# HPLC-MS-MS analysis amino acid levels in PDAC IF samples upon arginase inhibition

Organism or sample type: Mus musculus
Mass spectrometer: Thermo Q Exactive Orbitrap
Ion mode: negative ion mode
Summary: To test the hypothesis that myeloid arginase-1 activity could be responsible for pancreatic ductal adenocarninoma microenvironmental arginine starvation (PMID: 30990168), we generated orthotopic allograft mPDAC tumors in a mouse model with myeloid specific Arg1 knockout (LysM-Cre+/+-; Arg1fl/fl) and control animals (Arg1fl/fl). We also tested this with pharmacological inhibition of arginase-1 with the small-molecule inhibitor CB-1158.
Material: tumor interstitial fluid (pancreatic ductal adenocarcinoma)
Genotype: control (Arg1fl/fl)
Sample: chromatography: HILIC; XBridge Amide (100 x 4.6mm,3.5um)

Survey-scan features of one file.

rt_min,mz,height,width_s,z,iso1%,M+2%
6.84,290.9665,4.9e4,6,-,-,-
6.84,157.0437,2.8e4,11,-,-,-
6.84,109.0408,2.2e4,10,-,-,-
6.87,136.0284,6.3e5,10,-,-,-
6.87,208.9643,2.1e5,8,-,-,-
6.87,190.0510,8.3e4,7,-,-,-
6.87,121.0392,4.3e4,23,-,-,-
6.87,202.0265,4.2e4,11,-,-,-
6.87,195.0526,4.0e4,8,-,-,-
6.89,96.9697,5.6e5,7,-,-,-
6.89,144.0667,4.9e5,11,-,-,-
6.89,197.8080,4.8e5,6,-,-,-
6.89,135.8948,4.3e5,6,-,-,-
6.89,195.8109,4.1e5,6,-,-,-
6.89,165.0194,2.2e5,6,-,-,-
6.89,199.8050,2.2e5,6,-,-,-
6.89,98.9667,2.2e5,6,-,-,-
6.89,302.8992,2.0e5,6,-,-,-
6.89,132.9004,1.6e5,6,-,-,-
6.89,166.8607,1.5e5,6,-,-,-
6.89,137.8918,1.3e5,6,-,-,-
6.89,168.8578,1.3e5,7,-,-,-
6.89,118.0299,1.0e5,87,-,-,-
6.89,258.9920,9.9e4,7,-,-,-
6.89,266.9223,9.9e4,7,-,-,-
6.89,110.0248,8.9e4,46,-,-,-
6.89,306.0582,7.8e4,7,-,-,-
6.89,196.0409,7.7e4,6,-,-,-
6.89,155.8657,7.6e4,4,-,-,-
6.89,268.9192,7.1e4,6,-,-,-
6.89,282.8963,7.0e4,8,-,-,-
6.89,209.0686,6.9e4,17,-,-,-
6.89,186.1136,6.3e4,13,-,-,-
6.89,161.0821,5.6e4,8,-,-,-
6.89,227.7111,4.3e4,6,-,-,-
6.89,119.9470,4.0e4,14,-,-,-
6.89,251.0789,3.9e4,8,-,-,-
6.89,140.0354,3.6e4,19,-,-,-
6.89,86.0000,3.5e4,11,-,-,-
6.89,154.0511,2.4e4,25,-,-,-
6.91,132.9465,4.4e5,13,-,-,-
6.91,245.0070,4.3e5,7,-,-,-
6.91,160.8421,4.2e5,7,-,-,-
6.91,192.9587,3.8e5,10,-,-,-
6.91,162.8392,3.5e5,7,-,-,-
6.91,115.0037,3.4e5,10,-,-,-
6.91,288.9224,2.6e5,4,-,-,-
6.91,286.9253,2.6e5,6,-,-,-
6.91,150.8868,1.9e5,6,-,-,-
6.91,152.8838,1.8e5,7,-,-,-
6.91,162.0232,1.6e5,10,-,-,-
6.91,184.8317,1.2e5,6,-,-,-
6.91,192.0336,1.2e5,7,-,-,-
6.91,247.0040,1.2e5,7,-,-,-
6.91,182.8345,1.1e5,6,-,-,-
6.91,194.9556,1.1e5,12,-,-,-
6.91,214.9967,9.8e4,7,-,-,-
6.91,227.3557,9.4e4,26,-,-,-
6.91,255.8227,9.4e4,6,-,-,-
6.91,257.8191,8.8e4,6,-,-,-
6.91,167.0351,7.4e4,9,-,-,-
6.91,226.6360,7.2e4,9,-,-,-
6.91,161.0092,5.8e4,9,-,-,-
6.91,229.0875,5.1e4,9,-,-,-
6.91,142.9534,4.7e4,11,-,-,-
6.91,178.0442,3.8e4,18,-,-,-
6.91,172.9491,2.6e4,7,-,-,-
6.93,116.9725,6.4e5,14,-,-,-
6.93,130.8893,4.2e5,7,1,7,36
6.93,128.8923,4.0e5,7,-,-,-
6.93,163.0249,2.9e5,12,-,-,-
6.93,210.9317,2.7e5,6,-,-,-
6.93,175.0249,2.7e5,7,-,-,-
6.93,164.8397,2.6e5,4,-,-,-
6.93,162.8426,2.5e5,7,-,-,-
6.93,281.0543,2.5e5,6,-,-,-
6.93,244.0228,2.2e5,9,-,-,-
6.93,118.9695,2.1e5,20,-,-,-
6.93,213.0171,1.9e5,7,-,-,-
6.93,163.8404,1.4e5,6,-,-,-
6.93,152.0024,1.4e5,12,-,-,-
6.93,165.8374,1.2e5,6,-,-,-
6.93,148.8638,1.1e5,14,-,-,-
6.93,148.0334,9.3e4,10,-,-,-
6.93,166.8358,9.2e4,6,-,-,-
6.93,180.0338,6.9e4,10,-,-,-
6.93,246.0200,6.9e4,6,-,-,-
6.93,215.0148,6.7e4,6,-,-,-
6.93,151.0071,6.6e4,7,-,-,-
6.93,136.8631,5.9e4,10,-,-,-
6.93,250.9813,5.8e4,4,-,-,-
6.93,294.9934,5.5e4,4,-,-,-
6.93,168.8321,4.6e4,4,-,-,-
6.93,176.9812,4.2e4,13,-,-,-
6.93,158.9392,4.1e4,17,-,-,-
6.93,315.0412,4.1e4,6,-,-,-
6.93,187.1340,3.3e4,25,-,-,-
6.93,67.0189,2.2e4,9,-,-,-
6.96,208.9348,7.1e5,6,-,-,-
6.96,144.8698,3.9e5,21,-,-,-
